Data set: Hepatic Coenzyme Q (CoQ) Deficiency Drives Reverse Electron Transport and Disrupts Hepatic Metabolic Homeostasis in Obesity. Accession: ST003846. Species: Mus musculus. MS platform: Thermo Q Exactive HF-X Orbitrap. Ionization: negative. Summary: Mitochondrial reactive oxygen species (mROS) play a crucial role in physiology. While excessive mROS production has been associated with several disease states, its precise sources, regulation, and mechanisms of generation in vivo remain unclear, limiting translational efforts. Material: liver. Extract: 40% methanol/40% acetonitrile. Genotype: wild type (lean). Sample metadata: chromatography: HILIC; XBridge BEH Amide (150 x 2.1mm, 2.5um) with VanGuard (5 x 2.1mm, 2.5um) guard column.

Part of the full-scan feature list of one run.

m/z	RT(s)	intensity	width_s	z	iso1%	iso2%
116.929	932	1.8e6	8	-	-	-
143.916	932	5.5e5	7	-	-	-
195.906	932	4.4e5	6	1	8	-
99.926	932	2.6e5	7	-	-	-
272.883	932	2.5e5	8	-	-	-
117.929	932	2.0e5	7	-	-	-
96.970	934	3.4e5	18	-	-	-
196.994	941	1.2e6	63	-	-	-
232.979	941	6.3e5	155	-	-	-
166.984	941	3.6e5	65	-	-	-
174.955	946	8.0e5	171	-	-	-
76.970	978	6.4e5	46	-	-	-
172.958	980	9.7e6	175	-	-	-
154.948	980	2.1e6	182	-	-	-
155.002	980	1.4e6	251	1	2	3
173.958	980	9.7e5	175	-	-	-
292.946	980	2.4e5	151	-	-	-
155.947	980	2.0e5	171	-	-	-
96.977	980	1.7e5	45	-	-	-
310.902	1070	4.0e5	50	-	-	-
232.925	1074	1.7e6	169	-	-	-
292.892	1074	3.1e5	56	-	-	-
233.924	1074	2.6e5	171	-	-	-
156.912	1074	1.7e5	145	-	-	-
94.981	1097	6.0e6	257	-	-	-
76.970	1097	9.2e5	157	-	-	-
95.980	1097	3.2e5	252	-	-	-
96.978	1097	2.3e5	157	-	-	-
203.835	1115	1.7e5	77	-	-	-
134.973	1132	3.6e5	117	-	-	-
82.030	1132	1.9e5	185	-	-	-
134.866	1139	1.3e6	21	-	-	-
119.017	1139	1.1e6	154	1	3	1
147.947	1139	4.3e5	103	-	-	-
247.843	1139	3.7e5	49	-	-	-
114.902	1139	3.2e5	77	-	-	-
149.109	1139	2.8e5	126	-	-	-
269.890	1139	2.1e5	48	1	5	81
134.866	1147	1.3e6	28	-	-	-
232.764	1147	7.1e5	36	-	-	-
234.762	1147	4.5e5	36	-	-	-
230.766	1147	4.0e5	38	-	-	-
245.845	1147	3.2e5	51	-	-	-
136.863	1148	3.1e5	55	-	-	-
132.868	1151	1.2e6	64	-	-	-
176.984	1177	3.1e5	188	-	-	-
188.940	1177	1.7e5	127	1	2	-
